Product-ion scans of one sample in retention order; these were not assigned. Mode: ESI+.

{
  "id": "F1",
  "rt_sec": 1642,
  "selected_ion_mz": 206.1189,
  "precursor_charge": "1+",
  "mz": [69.034, 108.081, 116.053, 120.081, 122.060, 136.076, 150.055, 151.063, 160.112, 164.071, 188.107, 206.118],
  "intensity": [0.11, 0.01, 0.01, 0.19, 0.01, 0.04, 0.01, 0.01, 0.01, 0.17, 0.08, 1.00]
}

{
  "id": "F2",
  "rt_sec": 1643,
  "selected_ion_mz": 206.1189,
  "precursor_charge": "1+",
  "mz": [69.034, 120.081, 122.061, 136.076, 146.060, 150.055, 151.063, 160.113, 164.071, 164.107, 188.107, 206.118],
  "intensity": [0.10, 0.16, 0.02, 0.05, 0.01, 0.01, 0.02, 0.02, 0.18, 0.01, 0.08, 1.00]
}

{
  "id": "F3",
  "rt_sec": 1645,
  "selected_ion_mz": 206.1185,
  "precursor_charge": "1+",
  "mz": [69.034, 116.053, 120.081, 122.061, 136.076, 150.055, 151.063, 164.071, 188.107, 206.118],
  "intensity": [0.07, 0.03, 0.10, 0.01, 0.04, 0.01, 0.01, 0.18, 0.06, 1.00]
}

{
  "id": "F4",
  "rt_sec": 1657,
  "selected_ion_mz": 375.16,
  "mz": [166.086, 173.041, 174.092, 180.118, 222.113, 287.104, 305.113, 375.156],
  "intensity": [0.59, 0.14, 0.14, 0.13, 0.33, 0.16, 1.00, 0.66]
}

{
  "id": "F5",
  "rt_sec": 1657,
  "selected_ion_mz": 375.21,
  "mz": [166.087, 179.887, 199.917, 222.113, 287.103, 305.113, 375.206],
  "intensity": [0.03, 0.03, 0.03, 0.13, 0.12, 0.22, 1.00]
}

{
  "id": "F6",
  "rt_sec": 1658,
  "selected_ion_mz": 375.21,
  "mz": [70.066, 84.024, 109.043, 144.142, 166.086, 183.185, 222.113, 273.126, 305.113, 375.206],
  "intensity": [0.03, 0.04, 0.03, 0.04, 0.05, 0.04, 0.12, 0.04, 0.16, 1.00]
}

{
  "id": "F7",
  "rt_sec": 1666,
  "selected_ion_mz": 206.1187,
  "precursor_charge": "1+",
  "mz": [163.099, 164.107, 178.122, 206.118],
  "intensity": [0.16, 1.00, 0.32, 0.41]
}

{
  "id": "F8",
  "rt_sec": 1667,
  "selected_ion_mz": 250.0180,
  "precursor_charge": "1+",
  "mz": [121.029, 129.996, 226.954, 250.017],
  "intensity": [1.00, 0.20, 0.09, 0.89]
}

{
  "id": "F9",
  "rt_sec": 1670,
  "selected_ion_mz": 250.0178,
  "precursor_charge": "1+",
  "mz": [121.029, 129.996, 226.955, 250.017],
  "intensity": [0.99, 0.15, 0.07, 1.00]
}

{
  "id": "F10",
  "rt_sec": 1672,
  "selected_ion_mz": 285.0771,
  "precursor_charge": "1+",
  "mz": [173.060, 201.055, 227.034, 243.065, 267.065, 285.075],
  "intensity": [0.10, 1.00, 0.06, 0.10, 0.05, 0.09]
}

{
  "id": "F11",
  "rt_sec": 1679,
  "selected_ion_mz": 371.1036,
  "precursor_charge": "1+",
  "mz": [63.071, 70.066, 91.058, 153.130, 208.133, 285.010, 303.021],
  "intensity": [0.06, 0.05, 0.65, 0.07, 1.00, 0.34, 0.07]
}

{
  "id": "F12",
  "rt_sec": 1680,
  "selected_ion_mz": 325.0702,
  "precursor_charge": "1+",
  "mz": [59.076, 99.071, 150.067, 178.061, 241.048, 279.124, 283.057, 305.718, 325.068],
  "intensity": [0.02, 0.03, 0.04, 0.13, 0.04, 0.11, 0.04, 0.02, 1.00]
}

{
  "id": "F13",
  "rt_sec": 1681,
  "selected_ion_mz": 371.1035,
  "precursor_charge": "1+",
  "mz": [73.048, 91.058, 121.990, 122.156, 147.065, 170.161, 208.133, 277.808, 285.010, 307.057],
  "intensity": [0.06, 0.70, 0.06, 0.06, 0.08, 0.08, 1.00, 0.07, 0.42, 0.07]
}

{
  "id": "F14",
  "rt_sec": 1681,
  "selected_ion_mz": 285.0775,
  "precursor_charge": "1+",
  "mz": [173.060, 201.055, 227.034, 243.065, 267.065, 285.076],
  "intensity": [0.10, 1.00, 0.05, 0.10, 0.04, 0.10]
}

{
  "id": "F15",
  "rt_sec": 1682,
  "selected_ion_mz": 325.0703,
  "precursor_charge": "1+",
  "mz": [60.024, 73.956, 111.040, 150.067, 151.919, 178.062, 213.824, 241.047, 251.001, 279.125, 283.058, 298.726, 325.068],
  "intensity": [0.02, 0.02, 0.03, 0.03, 0.03, 0.22, 0.03, 0.04, 0.03, 0.11, 0.05, 0.03, 1.00]
}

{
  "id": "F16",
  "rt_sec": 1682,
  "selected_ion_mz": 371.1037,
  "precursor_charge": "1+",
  "mz": [73.048, 91.058, 129.056, 184.096, 208.133, 253.035, 262.858, 277.820, 285.009, 287.711, 303.020, 355.070],
  "intensity": [0.14, 0.71, 0.06, 0.07, 1.00, 0.06, 0.06, 0.06, 0.39, 0.08, 0.10, 0.06]
}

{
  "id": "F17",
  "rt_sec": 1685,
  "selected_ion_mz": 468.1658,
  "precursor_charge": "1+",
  "mz": [69.035, 76.022, 86.061, 97.984, 118.033, 146.026, 152.053, 186.951, 204.069, 237.107, 263.784, 265.987, 319.922],
  "intensity": [0.07, 0.09, 1.00, 0.06, 0.27, 0.06, 0.26, 0.07, 0.10, 0.08, 0.07, 0.06, 0.07]
}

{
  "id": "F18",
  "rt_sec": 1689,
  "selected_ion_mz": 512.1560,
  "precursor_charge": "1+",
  "mz": [69.034, 76.022, 118.032, 130.050, 144.048, 146.027, 150.038, 152.053, 162.022, 162.059, 168.048, 176.053, 186.060, 190.054, 204.048, 204.069, 220.079, 221.074, 245.075, 263.085, 281.094, 335.354],
  "intensity": [0.12, 0.42, 0.67, 0.29, 0.41, 0.39, 0.38, 0.82, 0.09, 0.11, 0.08, 0.27, 0.07, 0.10, 0.44, 0.27, 0.28, 1.00, 0.07, 0.37, 0.12, 0.06]
}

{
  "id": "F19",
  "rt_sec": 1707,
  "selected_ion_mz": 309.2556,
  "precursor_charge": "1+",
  "mz": [54.059, 179.151, 250.216, 267.243, 309.255],
  "intensity": [0.05, 0.07, 1.00, 0.44, 0.53]
}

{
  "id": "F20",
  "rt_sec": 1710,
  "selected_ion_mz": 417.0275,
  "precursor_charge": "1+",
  "mz": [84.045, 130.050, 162.022, 241.976, 267.955, 269.972],
  "intensity": [0.17, 1.00, 0.06, 0.11, 0.21, 0.10]
}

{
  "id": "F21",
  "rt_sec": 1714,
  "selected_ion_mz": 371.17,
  "mz": [91.058, 208.133, 285.010, 299.061, 303.020],
  "intensity": [0.37, 1.00, 0.29, 0.05, 0.06]
}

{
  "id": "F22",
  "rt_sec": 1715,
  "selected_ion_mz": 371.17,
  "mz": [73.048, 91.058, 208.134, 285.009, 299.373, 355.071],
  "intensity": [0.05, 0.43, 1.00, 0.22, 0.04, 0.08]
}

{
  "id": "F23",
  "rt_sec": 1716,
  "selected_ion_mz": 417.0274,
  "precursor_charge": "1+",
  "mz": [84.045, 130.050, 241.976],
  "intensity": [0.15, 1.00, 0.10]
}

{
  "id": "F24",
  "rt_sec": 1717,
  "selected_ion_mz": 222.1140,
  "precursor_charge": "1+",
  "mz": [164.071, 176.107, 204.102, 222.112],
  "intensity": [0.17, 0.33, 0.17, 1.00]
}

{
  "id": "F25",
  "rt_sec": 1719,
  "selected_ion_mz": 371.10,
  "mz": [73.048, 91.058, 120.897, 129.055, 143.860, 184.097, 208.133, 246.792, 271.168, 285.010, 351.082],
  "intensity": [0.09, 0.59, 0.04, 0.04, 0.05, 0.06, 1.00, 0.04, 0.05, 0.32, 0.05]
}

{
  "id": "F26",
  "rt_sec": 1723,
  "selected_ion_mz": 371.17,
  "mz": [91.058, 184.097, 208.133, 285.010],
  "intensity": [0.34, 0.06, 1.00, 0.20]
}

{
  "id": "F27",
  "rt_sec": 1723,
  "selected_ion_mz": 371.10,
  "mz": [73.048, 91.058, 131.961, 184.097, 208.133, 285.010],
  "intensity": [0.14, 0.52, 0.05, 0.06, 1.00, 0.31]
}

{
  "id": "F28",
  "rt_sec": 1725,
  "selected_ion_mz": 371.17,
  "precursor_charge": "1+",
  "mz": [73.048, 91.058, 184.098, 208.133, 250.204, 285.009, 355.070],
  "intensity": [0.07, 0.39, 0.05, 1.00, 0.04, 0.18, 0.04]
}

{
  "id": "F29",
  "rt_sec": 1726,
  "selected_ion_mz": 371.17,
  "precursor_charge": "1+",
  "mz": [73.048, 91.058, 100.887, 112.862, 119.044, 208.134, 268.981, 284.123, 285.011, 355.072],
  "intensity": [0.09, 0.57, 0.05, 0.04, 0.05, 1.00, 0.07, 0.05, 0.30, 0.09]
}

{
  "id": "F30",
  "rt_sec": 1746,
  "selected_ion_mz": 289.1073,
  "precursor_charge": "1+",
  "mz": [90.004, 187.075, 199.076, 201.091, 211.077, 225.093, 227.071, 227.106, 229.086, 237.909, 243.102, 245.118, 253.085, 271.098, 289.109],
  "intensity": [0.07, 0.08, 0.09, 1.00, 0.13, 0.12, 0.33, 0.08, 0.92, 0.14, 0.27, 0.24, 0.07, 0.35, 0.23]
}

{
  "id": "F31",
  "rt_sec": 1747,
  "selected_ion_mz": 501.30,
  "mz": [70.066, 132.003, 138.053, 181.134, 227.139, 269.161, 269.783, 469.676, 485.507],
  "intensity": [0.04, 0.05, 0.06, 0.25, 1.00, 0.33, 0.06, 0.05, 0.06]
}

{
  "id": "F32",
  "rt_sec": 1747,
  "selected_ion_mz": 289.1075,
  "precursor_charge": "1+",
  "mz": [66.013, 175.076, 183.047, 183.080, 187.075, 199.076, 201.091, 211.076, 225.091, 227.071, 227.106, 229.086, 243.102, 245.118, 261.088, 271.097, 289.107],
  "intensity": [0.04, 0.07, 0.05, 0.05, 0.10, 0.07, 1.00, 0.20, 0.11, 0.34, 0.07, 0.73, 0.08, 0.10, 0.05, 0.26, 0.21]
}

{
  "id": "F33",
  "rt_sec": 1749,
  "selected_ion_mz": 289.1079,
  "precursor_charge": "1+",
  "mz": [171.010, 175.076, 187.077, 199.076, 201.091, 211.075, 225.091, 227.071, 227.108, 229.086, 237.909, 243.102, 245.117, 271.097, 283.014, 289.107],
  "intensity": [0.05, 0.06, 0.06, 0.10, 1.00, 0.10, 0.18, 0.23, 0.06, 0.57, 0.10, 0.11, 0.07, 0.29, 0.05, 0.24]
}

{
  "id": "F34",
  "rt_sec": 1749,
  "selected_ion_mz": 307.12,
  "mz": [54.996, 78.009, 128.941, 154.085, 176.068, 199.076, 201.091, 203.069, 211.075, 217.086, 219.102, 225.091, 227.070, 227.106, 229.086, 243.102, 245.081, 245.118, 247.096, 253.087, 271.096, 289.107],
  "intensity": [0.06, 0.06, 0.06, 0.08, 0.25, 0.08, 0.79, 0.08, 0.28, 0.08, 0.42, 0.14, 0.30, 0.10, 1.00, 0.12, 0.98, 0.09, 0.54, 0.08, 0.72, 0.83]
}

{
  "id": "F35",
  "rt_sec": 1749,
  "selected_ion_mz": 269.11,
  "mz": [138.019, 206.082, 224.092, 252.087],
  "intensity": [0.14, 0.54, 1.00, 0.46]
}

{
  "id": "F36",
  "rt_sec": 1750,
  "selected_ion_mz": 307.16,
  "mz": [99.881, 116.131, 154.085, 176.069, 199.076, 201.091, 203.072, 211.076, 217.086, 219.102, 225.091, 227.070, 227.106, 229.086, 243.102, 245.081, 245.118, 247.097, 253.087, 271.096, 289.107, 307.163],
  "intensity": [0.05, 0.06, 0.08, 0.14, 0.08, 1.00, 0.08, 0.09, 0.07, 0.39, 0.23, 0.28, 0.13, 0.85, 0.12, 0.94, 0.08, 0.36, 0.22, 0.60, 0.64, 0.22]
}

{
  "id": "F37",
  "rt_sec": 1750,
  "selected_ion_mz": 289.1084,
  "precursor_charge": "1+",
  "mz": [54.923, 187.076, 199.075, 201.091, 211.076, 225.092, 227.070, 227.107, 229.086, 237.911, 243.102, 245.116, 267.910, 271.097, 289.108],
  "intensity": [0.04, 0.12, 0.09, 1.00, 0.23, 0.27, 0.32, 0.11, 0.67, 0.08, 0.08, 0.12, 0.06, 0.28, 0.27]
}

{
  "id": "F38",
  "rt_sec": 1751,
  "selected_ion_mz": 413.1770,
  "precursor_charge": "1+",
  "mz": [69.034, 78.946, 93.006, 140.107, 182.118, 197.105, 200.092, 208.134, 250.143],
  "intensity": [0.35, 0.05, 0.05, 0.06, 1.00, 0.06, 0.05, 0.24, 0.50]
}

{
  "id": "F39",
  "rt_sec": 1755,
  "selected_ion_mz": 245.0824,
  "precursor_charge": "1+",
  "mz": [54.005, 59.053, 60.048, 63.955, 181.065, 185.059, 199.075, 221.904, 227.071, 245.081],
  "intensity": [0.05, 0.06, 0.05, 0.06, 0.12, 0.11, 1.00, 0.07, 0.57, 0.24]
}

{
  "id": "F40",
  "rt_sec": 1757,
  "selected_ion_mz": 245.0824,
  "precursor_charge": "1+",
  "mz": [171.081, 181.065, 185.060, 199.076, 227.070, 245.081],
  "intensity": [0.05, 0.13, 0.25, 1.00, 0.48, 0.23]
}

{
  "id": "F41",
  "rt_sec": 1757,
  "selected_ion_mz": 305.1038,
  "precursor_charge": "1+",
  "mz": [181.065, 185.060, 199.075, 227.070, 245.081],
  "intensity": [0.04, 0.06, 1.00, 0.90, 0.34]
}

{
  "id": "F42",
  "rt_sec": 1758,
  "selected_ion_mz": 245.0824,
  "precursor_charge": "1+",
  "mz": [181.065, 185.059, 199.075, 227.071, 245.081],
  "intensity": [0.07, 0.22, 1.00, 0.41, 0.20]
}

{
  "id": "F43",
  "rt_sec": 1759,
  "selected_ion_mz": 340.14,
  "mz": [149.943, 185.060, 197.129, 199.075, 227.070, 243.133, 245.081],
  "intensity": [0.04, 0.07, 0.25, 0.38, 1.00, 0.36, 0.54]
}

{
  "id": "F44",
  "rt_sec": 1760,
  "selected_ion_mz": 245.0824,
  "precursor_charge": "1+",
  "mz": [171.081, 181.066, 185.060, 199.075, 221.907, 227.070, 245.082],
  "intensity": [0.12, 0.18, 0.21, 1.00, 0.05, 0.46, 0.16]
}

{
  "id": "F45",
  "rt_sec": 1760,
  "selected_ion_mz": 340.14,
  "mz": [54.953, 95.088, 197.128, 199.076, 227.070, 243.135, 245.081, 276.759, 313.764],
  "intensity": [0.04, 0.05, 0.38, 0.33, 1.00, 0.53, 0.67, 0.06, 0.05]
}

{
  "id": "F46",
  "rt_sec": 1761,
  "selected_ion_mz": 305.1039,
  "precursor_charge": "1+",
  "mz": [181.064, 185.060, 199.076, 227.070, 245.080],
  "intensity": [0.05, 0.18, 1.00, 0.89, 0.35]
}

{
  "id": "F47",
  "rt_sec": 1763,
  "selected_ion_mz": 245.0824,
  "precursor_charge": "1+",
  "mz": [120.082, 171.081, 181.065, 185.060, 199.075, 227.070, 245.081],
  "intensity": [0.04, 0.06, 0.08, 0.19, 1.00, 0.44, 0.22]
}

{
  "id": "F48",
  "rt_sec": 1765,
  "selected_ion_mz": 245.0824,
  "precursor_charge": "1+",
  "mz": [51.944, 82.882, 109.994, 120.081, 136.950, 171.082, 181.065, 185.060, 199.076, 227.071, 245.081],
  "intensity": [0.04, 0.05, 0.04, 0.05, 0.04, 0.07, 0.10, 0.25, 1.00, 0.47, 0.22]
}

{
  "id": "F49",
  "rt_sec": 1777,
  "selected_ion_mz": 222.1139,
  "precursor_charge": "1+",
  "mz": [176.107, 204.102, 222.112],
  "intensity": [0.37, 1.00, 0.25]
}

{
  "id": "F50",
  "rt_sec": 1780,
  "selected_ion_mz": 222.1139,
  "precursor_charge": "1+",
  "mz": [176.107, 204.102, 222.112],
  "intensity": [0.27, 1.00, 0.33]
}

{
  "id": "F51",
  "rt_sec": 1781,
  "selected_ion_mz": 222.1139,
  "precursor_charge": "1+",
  "mz": [134.061, 176.107, 204.102, 222.113],
  "intensity": [0.09, 0.23, 1.00, 0.30]
}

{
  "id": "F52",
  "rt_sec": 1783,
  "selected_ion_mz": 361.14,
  "mz": [126.912, 143.956, 152.144, 242.954, 255.114, 273.124, 283.110, 301.119, 315.132, 333.144, 343.131, 361.140],
  "intensity": [0.06, 0.06, 0.10, 0.07, 0.25, 1.00, 0.34, 0.52, 0.12, 0.08, 0.09, 0.14]
}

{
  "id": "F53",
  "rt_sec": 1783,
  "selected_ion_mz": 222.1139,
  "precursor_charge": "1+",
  "mz": [176.107, 204.102, 222.112],
  "intensity": [0.22, 1.00, 0.31]
}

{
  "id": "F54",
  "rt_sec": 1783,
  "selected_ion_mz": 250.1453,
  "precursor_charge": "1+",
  "mz": [84.082, 95.050, 136.076, 137.084, 138.091, 164.108, 172.078, 182.064, 203.939, 204.138, 208.943, 217.048, 226.955, 229.852, 232.133, 250.143],
  "intensity": [0.05, 0.31, 0.75, 0.29, 0.22, 0.12, 0.07, 0.06, 0.12, 1.00, 0.09, 0.05, 0.26, 0.06, 0.95, 0.39]
}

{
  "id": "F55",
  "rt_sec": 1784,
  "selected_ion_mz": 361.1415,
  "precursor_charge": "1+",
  "mz": [50.971, 111.931, 152.144, 199.123, 226.074, 227.118, 232.917, 255.112, 273.124, 283.108, 301.118, 314.875, 315.135, 333.147, 343.128, 361.140],
  "intensity": [0.06, 0.07, 0.08, 0.06, 0.06, 0.09, 0.07, 0.43, 1.00, 0.36, 0.60, 0.07, 0.07, 0.24, 0.11, 0.08]
}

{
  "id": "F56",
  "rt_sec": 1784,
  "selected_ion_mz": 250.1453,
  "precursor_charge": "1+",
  "mz": [52.907, 72.990, 95.050, 136.076, 137.084, 138.092, 164.071, 164.107, 176.143, 182.065, 190.123, 203.938, 204.138, 208.945, 214.100, 226.954, 232.133, 250.143],
  "intensity": [0.04, 0.05, 0.28, 0.73, 0.29, 0.07, 0.06, 0.08, 0.06, 0.06, 0.06, 0.11, 0.94, 0.09, 0.05, 0.21, 1.00, 0.42]
}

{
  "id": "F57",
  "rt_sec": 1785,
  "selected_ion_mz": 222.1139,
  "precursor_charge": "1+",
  "mz": [138.055, 176.107, 204.102, 222.112],
  "intensity": [0.09, 0.20, 1.00, 0.28]
}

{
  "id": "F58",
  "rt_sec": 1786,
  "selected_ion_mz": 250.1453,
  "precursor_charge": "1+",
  "mz": [95.050, 136.076, 137.084, 138.092, 164.108, 176.144, 186.093, 187.100, 190.124, 203.939, 204.139, 214.124, 226.955, 232.133, 250.144],
  "intensity": [0.23, 0.63, 0.28, 0.19, 0.07, 0.05, 0.04, 0.04, 0.14, 0.06, 1.00, 0.05, 0.17, 0.88, 0.34]
}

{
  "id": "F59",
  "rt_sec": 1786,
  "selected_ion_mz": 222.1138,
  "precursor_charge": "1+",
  "mz": [134.060, 138.055, 176.107, 194.118, 204.102, 222.112],
  "intensity": [0.04, 0.11, 0.19, 0.05, 1.00, 0.35]
}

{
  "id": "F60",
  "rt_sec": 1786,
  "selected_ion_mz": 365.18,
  "mz": [86.097, 130.050, 137.035, 149.034, 205.097, 222.124, 223.108],
  "intensity": [0.08, 0.06, 0.20, 0.05, 0.18, 1.00, 0.06]
}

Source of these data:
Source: Streptomyces coelicolor
MS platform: Diones UltiMate 3000
Preparation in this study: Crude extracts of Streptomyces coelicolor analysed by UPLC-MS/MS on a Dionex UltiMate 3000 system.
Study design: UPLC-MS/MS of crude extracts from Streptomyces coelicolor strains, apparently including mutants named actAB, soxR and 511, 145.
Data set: Streptomyces data August 2019
MassIVE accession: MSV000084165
